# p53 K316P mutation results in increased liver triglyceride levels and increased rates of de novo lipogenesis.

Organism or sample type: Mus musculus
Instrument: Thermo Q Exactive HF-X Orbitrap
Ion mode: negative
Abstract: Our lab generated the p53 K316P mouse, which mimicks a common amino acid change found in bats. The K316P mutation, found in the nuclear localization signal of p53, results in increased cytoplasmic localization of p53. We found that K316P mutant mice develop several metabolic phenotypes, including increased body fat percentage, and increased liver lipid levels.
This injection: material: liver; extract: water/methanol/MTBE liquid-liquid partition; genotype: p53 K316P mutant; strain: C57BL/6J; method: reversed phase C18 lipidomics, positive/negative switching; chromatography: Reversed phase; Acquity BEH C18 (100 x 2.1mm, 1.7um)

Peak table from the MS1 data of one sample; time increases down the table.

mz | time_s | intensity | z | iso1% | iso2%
870.6685 | 719 | 5.0e5 | - | - | -
699.4985 | 719 | 4.2e5 | 1 | 41 | -
1000.7391 | 719 | 3.0e5 | - | - | -
838.5618 | 719 | 2.9e5 | - | - | -
441.2532 | 719 | 2.2e5 | - | - | -
351.0073 | 719 | 2.0e5 | - | - | -
861.6961 | 721 | 7.1e5 | - | - | -
862.6025 | 721 | 5.8e5 | - | - | -
1629.3333 | 721 | 5.6e5 | 1 | 127 | -
667.6082 | 721 | 4.0e5 | - | - | -
674.4856 | 721 | 2.7e5 | - | - | -
1365.9757 | 721 | 2.6e5 | - | - | -
337.2058 | 721 | 1.8e5 | - | - | -
373.0106 | 721 | 1.8e5 | - | - | -
341.0037 | 721 | 1.6e5 | - | - | -
314.9876 | 721 | 1.5e5 | - | - | -
341.1092 | 722 | 2.5e5 | - | - | -
851.5652 | 722 | 1.7e5 | - | - | -
665.6295 | 723 | 5.8e5 | - | - | -
711.6355 | 723 | 3.3e5 | - | - | -
893.0420 | 723 | 2.0e5 | - | - | -
856.6065 | 723 | 1.9e5 | - | - | -
627.5614 | 725 | 7.5e5 | - | - | -
805.5808 | 725 | 1.9e5 | - | - | -
697.4829 | 725 | 1.2e5 | - | - | -
1175.8160 | 726 | 7.1e5 | - | - | -
591.5847 | 726 | 7.0e5 | - | - | -
832.6209 | 726 | 6.0e5 | - | - | -
1632.3390 | 726 | 5.3e5 | 1 | 94 | 109
930.6496 | 726 | 4.5e5 | - | - | -
862.5849 | 726 | 3.7e5 | - | - | -
831.5970 | 726 | 3.1e5 | - | - | -
525.0179 | 726 | 3.1e5 | - | - | -
746.5940 | 726 | 2.9e5 | - | - | -
705.5780 | 726 | 2.8e5 | - | - | -
740.6428 | 726 | 2.5e5 | - | - | -
695.5967 | 726 | 2.3e5 | - | - | -
1658.3513 | 726 | 2.1e5 | - | - | -
423.0074 | 726 | 1.8e5 | - | - | -
1265.9814 | 726 | 1.7e5 | - | - | -
740.5986 | 726 | 1.7e5 | - | - | -
332.9980 | 726 | 1.6e5 | - | - | -
324.9909 | 726 | 1.4e5 | - | - | -
429.0165 | 726 | 1.3e5 | - | - | -
555.0075 | 726 | 1.3e5 | - | - | -
467.0133 | 726 | 1.2e5 | - | - | -
430.9948 | 726 | 1.1e5 | - | - | -
638.6126 | 727 | 1.0e6 | - | - | -
694.6367 | 727 | 9.9e5 | 1 | 45 | -
1782.3273 | 727 | 9.4e5 | 1 | 105 | -
710.6318 | 727 | 8.1e5 | - | - | -
684.6157 | 727 | 7.9e5 | 1 | 53 | -
889.7031 | 727 | 6.5e5 | - | - | -
903.6343 | 727 | 5.7e5 | 1 | 49 | -
991.6046 | 727 | 5.6e5 | - | - | -
1637.3256 | 727 | 5.4e5 | 1 | 94 | -
1065.8270 | 727 | 5.0e5 | 1 | 79 | -
1851.3143 | 727 | 4.6e5 | - | - | -
820.6437 | 727 | 4.5e5 | - | - | -
990.6004 | 727 | 4.4e5 | - | - | -
787.6081 | 727 | 4.1e5 | - | - | -
285.0166 | 727 | 3.9e5 | - | - | -
929.6383 | 727 | 3.9e5 | - | - | -
847.1263 | 727 | 3.8e5 | - | - | -
998.6340 | 727 | 2.1e5 | - | - | -
878.5945 | 727 | 1.9e5 | - | - | -
297.2438 | 727 | 1.8e5 | - | - | -
218.7330 | 727 | 1.8e5 | - | - | -
765.5276 | 727 | 1.7e5 | - | - | -
365.0038 | 727 | 1.6e5 | - | - | -
1125.8631 | 727 | 1.6e5 | - | - | -
674.5876 | 727 | 1.4e5 | - | - | -
495.0076 | 727 | 1.4e5 | - | - | -
416.9962 | 727 | 1.3e5 | - | - | -
431.0132 | 727 | 1.2e5 | - | - | -
765.6256 | 729 | 5.4e5 | 1 | 37 | -
1049.6388 | 729 | 5.1e5 | 1 | 69 | -
853.6434 | 729 | 3.2e5 | - | - | -
1466.9757 | 729 | 2.3e5 | - | - | -
1117.6274 | 729 | 1.9e5 | - | - | -
242.9865 | 729 | 1.7e5 | - | - | -
480.9922 | 729 | 1.5e5 | - | - | -
248.9957 | 729 | 1.5e5 | - | - | -
1075.0725 | 729 | 1.5e5 | - | - | -
374.9888 | 729 | 1.3e5 | - | - | -
368.9977 | 729 | 1.3e5 | - | - | -
435.0069 | 729 | 1.3e5 | - | - | -
483.0075 | 729 | 1.2e5 | - | - | -
497.0241 | 729 | 1.1e5 | - | - | -
642.5607 | 730 | 1.1e6 | - | - | -
1026.7546 | 730 | 4.2e5 | - | - | -
850.5619 | 730 | 3.6e5 | - | - | -
720.5772 | 730 | 2.7e5 | - | - | -
519.0262 | 730 | 1.3e5 | - | - | -
454.0365 | 730 | 1.3e5 | - | - | -
403.0006 | 730 | 1.1e5 | - | - | -
806.6097 | 731 | 1.0e6 | - | - | -
668.5769 | 731 | 7.0e5 | 1 | 66 | 39
636.5949 | 731 | 2.2e5 | - | - | -
410.9881 | 731 | 1.3e5 | - | - | -
493.0109 | 731 | 1.2e5 | - | - | -
490.9954 | 731 | 1.2e5 | - | - | -
264.9907 | 731 | 1.2e5 | - | - | -
756.5929 | 733 | 8.8e5 | 1 | 47 | -
864.6718 | 733 | 7.2e5 | 1 | 40 | -
1801.1218 | 733 | 2.3e5 | - | - | -
669.6247 | 733 | 1.6e5 | - | - | -
833.5165 | 733 | 1.6e5 | - | - | -
461.0046 | 733 | 1.1e5 | - | - | -
322.9936 | 733 | 1.0e5 | - | - | -
419.0328 | 733 | 1.0e5 | - | - | -
888.6713 | 734 | 9.4e5 | 1 | 51 | -
1007.7347 | 734 | 3.1e5 | - | - | -
297.1532 | 734 | 2.1e5 | - | - | -
730.5773 | 734 | 2.0e5 | - | - | -
294.1829 | 734 | 1.8e5 | - | - | -
379.0003 | 734 | 1.2e5 | - | - | -
418.9946 | 734 | 1.1e5 | - | - | -
485.2791 | 734 | 1.1e5 | - | - | -
1185.8333 | 734 | 1.0e5 | - | - | -
415.0012 | 734 | 1.0e5 | - | - | -
437.0230 | 734 | 9.4e4 | - | - | -
739.5131 | 734 | 8.5e4 | - | - | -
938.6869 | 735 | 1.1e6 | 1 | 59 | 26
910.6613 | 735 | 9.5e5 | 1 | 55 | -
808.6248 | 735 | 5.5e5 | 1 | 61 | -
634.6152 | 735 | 4.9e5 | 1 | 38 | -
682.6345 | 735 | 1.4e5 | - | - | -
350.9885 | 735 | 1.3e5 | - | - | -
453.0174 | 735 | 1.1e5 | - | - | -
463.0008 | 735 | 1.0e5 | - | - | -
758.6072 | 737 | 7.8e5 | 1 | 35 | -
723.4983 | 737 | 1.9e5 | - | - | -
795.5760 | 737 | 1.5e5 | - | - | -
298.9934 | 737 | 1.4e5 | - | - | -
771.5772 | 737 | 1.2e5 | - | - | -
405.0162 | 737 | 1.2e5 | - | - | -
267.1439 | 737 | 1.2e5 | - | - | -
452.9984 | 737 | 1.1e5 | - | - | -
492.9917 | 737 | 1.0e5 | - | - | -
505.0109 | 737 | 1.0e5 | - | - | -
377.0045 | 737 | 9.6e4 | - | - | -
326.9884 | 737 | 8.1e4 | - | - | -
825.6879 | 738 | 6.3e5 | - | - | -
1463.9615 | 738 | 4.6e5 | 1 | 73 | -
782.6099 | 738 | 2.6e5 | - | - | -
832.5126 | 738 | 2.2e5 | - | - | -
1134.7515 | 738 | 1.8e5 | 1 | 82 | -
851.5653 | 738 | 1.7e5 | - | - | -
843.0666 | 738 | 1.6e5 | - | - | -
848.6962 | 739 | 1.1e6 | - | - | -
885.7094 | 739 | 9.0e5 | 1 | 60 | -
788.6756 | 739 | 5.4e5 | - | - | -
891.7195 | 739 | 5.3e5 | - | - | -
914.6885 | 741 | 1.0e6 | 1 | 86 | -
709.6119 | 741 | 9.9e5 | - | - | -
919.6497 | 741 | 4.2e5 | - | - | -
859.2135 | 742 | 1.1e6 | - | - | -
1810.3602 | 742 | 1.1e6 | 1 | 138 | -
218.7252 | 742 | 8.1e5 | - | - | -
652.6258 | 742 | 8.1e5 | - | - | -
868.6231 | 742 | 6.6e5 | - | - | -
867.6591 | 742 | 4.0e5 | - | - | -
242.1761 | 742 | 2.6e5 | - | - | -
903.7185 | 744 | 1.0e6 | 1 | 43 | -
218.7300 | 744 | 1.0e6 | - | - | -
800.0862 | 744 | 9.1e5 | - | - | -
859.2553 | 744 | 8.8e5 | - | - | -
943.6535 | 744 | 8.4e5 | 1 | 76 | -
698.6321 | 744 | 7.8e5 | - | - | -
1004.6161 | 744 | 7.0e5 | 1 | 81 | -
1759.3530 | 744 | 7.0e5 | - | - | -
1692.3791 | 744 | 6.0e5 | - | - | -
754.6139 | 744 | 4.9e5 | - | - | -
473.2839 | 744 | 3.9e5 | - | - | -
256.0252 | 744 | 3.4e5 | - | - | -
473.0043 | 744 | 3.1e5 | - | - | -
1216.8326 | 744 | 2.8e5 | - | - | -
290.9867 | 744 | 2.1e5 | - | - | -
1079.8401 | 745 | 9.6e5 | 1 | 60 | -
917.6516 | 745 | 8.5e5 | 1 | 44 | -
794.6225 | 745 | 8.0e5 | - | - | -
682.0425 | 745 | 4.5e5 | - | - | -
1184.8319 | 745 | 4.4e5 | - | - | -
1125.8633 | 745 | 4.4e5 | - | - | -
1732.3470 | 745 | 4.3e5 | 1 | 129 | -
1200.8341 | 745 | 4.0e5 | - | - | -
650.0517 | 745 | 3.2e5 | - | - | -
1011.6399 | 745 | 2.9e5 | - | - | -
828.5757 | 745 | 2.2e5 | - | - | -
842.6088 | 746 | 1.1e6 | - | - | -
1063.6554 | 746 | 7.6e5 | 1 | 62 | -
572.5784 | 746 | 6.9e5 | - | - | -
590.5893 | 746 | 5.3e5 | - | - | -
1878.3453 | 746 | 3.9e5 | - | - | -
299.0686 | 746 | 3.7e5 | - | - | -
1799.1161 | 748 | 6.3e5 | - | - | -
832.6642 | 748 | 3.2e5 | - | - | -
850.5632 | 748 | 2.9e5 | - | - | -
768.5508 | 748 | 2.9e5 | - | - | -
827.5656 | 748 | 2.4e5 | - | - | -
862.6225 | 749 | 4.7e5 | - | - | -
683.6395 | 749 | 3.8e5 | - | - | -
770.5717 | 749 | 3.1e5 | - | - | -
650.6100 | 749 | 2.7e5 | - | - | -
341.0036 | 749 | 2.1e5 | - | - | -
391.0012 | 749 | 2.0e5 | - | - | -
832.6057 | 749 | 1.8e5 | - | - | -
423.0074 | 749 | 1.8e5 | - | - | -
216.9892 | 749 | 1.7e5 | - | - | -
1671.3847 | 750 | 5.0e5 | 1 | 129 | 55
1076.8382 | 750 | 4.6e5 | - | - | -
900.7144 | 750 | 4.6e5 | - | - | -
826.6348 | 750 | 3.4e5 | - | - | -
1201.8377 | 750 | 2.8e5 | - | - | -
738.5095 | 750 | 1.9e5 | - | - | -
1091.7552 | 750 | 1.7e5 | - | - | -
248.9960 | 750 | 1.5e5 | - | - | -
413.0043 | 750 | 1.4e5 | - | - | -
793.6573 | 750 | 1.4e5 | - | - | -
500.9979 | 750 | 1.2e5 | - | - | -
855.5973 | 752 | 2.4e5 | - | - | -
699.4978 | 752 | 2.3e5 | - | - | -
701.5124 | 752 | 2.2e5 | - | - | -
718.6138 | 752 | 2.1e5 | - | - | -
452.9983 | 752 | 1.0e5 | - | - | -
379.0005 | 752 | 1.0e5 | - | - | -
649.6349 | 753 | 7.7e5 | - | - | -
711.6304 | 753 | 4.5e5 | - | - | -
1220.8496 | 753 | 4.0e5 | - | - | -
1004.7711 | 753 | 2.8e5 | - | - | -
235.9262 | 753 | 1.2e5 | - | - | -
318.9823 | 753 | 1.2e5 | - | - | -
395.0131 | 753 | 1.2e5 | - | - | -
204.9892 | 753 | 1.1e5 | - | - | -
986.7597 | 754 | 4.6e5 | - | - | -
905.7333 | 754 | 3.6e5 | - | - | -
793.5564 | 754 | 2.3e5 | - | - | -
743.5457 | 754 | 2.2e5 | - | - | -
744.6286 | 754 | 2.0e5 | - | - | -
421.2272 | 754 | 1.9e5 | - | - | -
423.3277 | 754 | 1.7e5 | - | - | -
845.7162 | 754 | 1.6e5 | - | - | -
350.1259 | 754 | 1.5e5 | - | - | -
377.0860 | 754 | 1.4e5 | - | - | -
356.9979 | 754 | 1.2e5 | - | - | -
695.4660 | 754 | 1.0e5 | - | - | -
367.2164 | 754 | 8.4e4 | - | - | -
309.1745 | 756 | 8.1e5 | - | - | -
353.2009 | 756 | 7.4e5 | 1 | 23 | -
1009.7489 | 756 | 6.6e5 | 1 | 64 | -
397.2269 | 756 | 5.4e5 | 1 | 19 | -
728.6337 | 756 | 4.8e5 | - | - | -
337.2057 | 756 | 4.3e5 | - | - | -
341.1094 | 756 | 3.4e5 | - | - | -
441.2534 | 756 | 3.2e5 | - | - | -
297.1532 | 756 | 2.9e5 | - | - | -
763.5133 | 756 | 2.3e5 | - | - | -
425.2586 | 756 | 1.9e5 | - | - | -
1055.7865 | 756 | 1.8e5 | - | - | -
323.1900 | 756 | 1.5e5 | - | - | -
279.1639 | 756 | 1.4e5 | - | - | -
397.0106 | 756 | 1.3e5 | - | - | -
567.0077 | 756 | 1.1e5 | - | - | -
433.0110 | 756 | 1.1e5 | - | - | -
527.0143 | 756 | 9.5e4 | - | - | -
555.0072 | 756 | 9.5e4 | - | - | -
340.9845 | 756 | 9.3e4 | - | - | -
331.0006 | 756 | 9.1e4 | - | - | -
702.6188 | 757 | 1.1e6 | 1 | 39 | 35
712.6478 | 757 | 9.8e5 | 1 | 48 | -
722.6681 | 757 | 9.4e5 | 1 | 48 | -
758.6453 | 757 | 5.9e5 | 1 | 49 | -
738.6626 | 757 | 5.2e5 | 1 | 42 | -
729.6383 | 757 | 5.1e5 | - | - | -
696.6088 | 757 | 4.2e5 | - | - | -
692.6571 | 757 | 3.6e5 | - | - | -
706.6381 | 757 | 3.4e5 | - | - | -
863.6764 | 757 | 3.1e5 | 1 | 83 | 78
736.6064 | 757 | 3.0e5 | - | - | -
660.6311 | 757 | 2.0e5 | - | - | -
1035.7658 | 757 | 1.9e5 | - | - | -
302.2188 | 757 | 1.9e5 | - | - | -
1466.9747 | 757 | 1.9e5 | - | - | -
747.6309 | 757 | 1.4e5 | - | - | -
328.9845 | 757 | 9.3e4 | - | - | -
451.0395 | 757 | 8.4e4 | - | - | -
497.0051 | 757 | 7.8e4 | - | - | -
941.6952 | 758 | 6.8e5 | 1 | 68 | -
1009.6838 | 758 | 2.7e5 | - | - | -
292.9838 | 758 | 1.4e5 | - | - | -
1198.8199 | 758 | 1.3e5 | - | - | -
382.9949 | 758 | 9.3e4 | - | - | -
499.0017 | 758 | 9.0e4 | - | - | -
248.9606 | 758 | 8.7e4 | - | - | -
457.0104 | 758 | 8.2e4 | - | - | -
489.0170 | 758 | 8.2e4 | - | - | -
483.0449 | 758 | 7.0e4 | - | - | -
283.0010 | 760 | 1.1e5 | - | - | -
583.0405 | 760 | 9.7e4 | - | - | -
739.5141 | 760 | 9.6e4 | - | - | -
515.0519 | 760 | 9.2e4 | - | - | -
471.0260 | 760 | 9.0e4 | - | - | -
505.0305 | 760 | 6.8e4 | - | - | -
748.6082 | 761 | 9.3e5 | 1 | 50 | -
779.5384 | 761 | 6.5e5 | - | - | -
769.5102 | 761 | 4.8e5 | 1 | 31 | 43
857.6815 | 761 | 4.0e5 | - | - | -
759.4810 | 761 | 4.0e5 | 1 | 57 | -
724.6473 | 761 | 1.7e5 | - | - | -
784.6241 | 761 | 1.6e5 | - | - | -
392.9974 | 761 | 9.2e4 | - | - | -
342.9812 | 761 | 7.8e4 | - | - | -
298.0725 | 761 | 6.6e4 | - | - | -
664.6261 | 763 | 6.1e5 | 1 | 39 | -
759.7611 | 763 | 1.6e5 | - | - | -
418.9945 | 763 | 1.3e5 | - | - | -
517.0110 | 763 | 1.2e5 | - | - | -
683.0449 | 763 | 9.7e4 | - | - | -
488.9983 | 763 | 8.9e4 | - | - | -
770.0795 | 763 | 8.9e4 | - | - | -
493.0292 | 763 | 8.9e4 | - | - | -
513.0176 | 763 | 8.6e4 | - | - | -
496.0996 | 763 | 8.2e4 | - | - | -
410.9881 | 763 | 8.0e4 | - | - | -
218.9883 | 763 | 7.2e4 | - | - | -
439.0402 | 763 | 5.7e4 | - | - | -
870.7050 | 764 | 4.9e5 | 1 | 69 | -
863.5263 | 764 | 4.8e5 | 1 | 29 | -
824.7001 | 764 | 4.1e5 | 1 | 56 | -
1123.7797 | 764 | 2.7e5 | 1 | 88 | -
804.5756 | 764 | 2.5e5 | 1 | 48 | -
732.6310 | 764 | 2.3e5 | 1 | 55 | -
700.6036 | 764 | 1.8e5 | - | - | -
1149.7953 | 764 | 1.2e5 | - | - | -
250.9948 | 764 | 1.0e5 | - | - | -
535.0017 | 764 | 9.6e4 | - | - | -
434.9891 | 764 | 9.4e4 | - | - | -
471.0077 | 764 | 9.3e4 | - | - | -
511.0011 | 764 | 9.2e4 | - | - | -
284.0204 | 764 | 7.4e4 | - | - | -
680.0353 | 764 | 7.3e4 | - | - | -
404.9976 | 764 | 6.6e4 | - | - | -
1004.7708 | 765 | 7.5e5 | 1 | 68 | 25
890.6878 | 765 | 7.0e5 | - | - | -
1030.7855 | 765 | 5.7e5 | 1 | 61 | -
916.7031 | 765 | 3.5e5 | 1 | 78 | -
652.6258 | 765 | 2.0e5 | - | - | -
858.6810 | 765 | 1.2e5 | - | - | -
291.0069 | 765 | 1.1e5 | - | - | -
836.6556 | 765 | 1.0e5 | - | - | -
545.0430 | 765 | 8.1e4 | - | - | -
456.9923 | 767 | 9.3e4 | - | - | -
1463.9597 | 768 | 1.9e5 | - | - | -
719.4669 | 768 | 1.0e5 | - | - | -
303.0069 | 768 | 8.2e4 | - | - | -
334.9943 | 768 | 6.4e4 | - | - | -
1012.7765 | 769 | 3.4e5 | - | - | -
218.7267 | 769 | 1.8e5 | - | - | -
515.0142 | 769 | 6.9e4 | - | - | -
419.0325 | 769 | 6.2e4 | - | - | -
1494.9535 | 771 | 4.9e5 | - | - | -
683.6403 | 771 | 3.0e5 | - | - | -
856.5147 | 771 | 9.5e4 | - | - | -
539.0344 | 771 | 9.3e4 | - | - | -
489.0173 | 771 | 9.3e4 | - | - | -
1468.9351 | 771 | 8.1e4 | - | - | -
827.7036 | 772 | 8.8e5 | 1 | 52 | -
736.6837 | 772 | 6.1e5 | 1 | 49 | -
680.6563 | 772 | 3.7e5 | - | - | -
636.6311 | 772 | 3.0e5 | - | - | -
706.6734 | 772 | 1.5e5 | - | - | -
367.0006 | 772 | 9.4e4 | - | - | -
828.6528 | 774 | 3.2e5 | - | - | -
1367.9001 | 774 | 2.8e5 | 1 | 97 | -
726.6637 | 774 | 2.2e5 | - | - | -
312.9191 | 774 | 1.8e5 | - | - | -
280.9399 | 774 | 1.8e5 | - | - | -
375.0066 | 774 | 1.0e5 | - | - | -
773.4963 | 775 | 7.0e5 | 1 | 43 | 69
783.5266 | 775 | 6.0e5 | 1 | 57 | -
618.6194 | 775 | 3.6e5 | - | - | -
266.9868 | 775 | 2.4e5 | - | - | -
1417.9145 | 775 | 2.2e5 | - | - | -
674.4848 | 775 | 1.6e5 | - | - | -
358.9946 | 775 | 1.6e5 | - | - | -
492.9915 | 775 | 1.5e5 | - | - | -
1075.0744 | 775 | 1.3e5 | - | - | -
310.1780 | 775 | 1.2e5 | - | - | -
485.0049 | 775 | 1.2e5 | - | - | -
429.0170 | 775 | 1.1e5 | - | - | -
276.9913 | 775 | 1.1e5 | - | - | -
483.0461 | 775 | 1.0e5 | - | - | -
483.0081 | 775 | 9.0e4 | - | - | -
392.3903 | 776 | 1.1e6 | 1 | 29 | -
793.5553 | 776 | 1.1e6 | 1 | 43 | -
870.6389 | 776 | 7.8e5 | - | - | -
738.6618 | 776 | 4.3e5 | - | - | -
1387.1564 | 776 | 3.2e5 | 1 | 89 | -
914.7864 | 776 | 3.2e5 | - | - | -
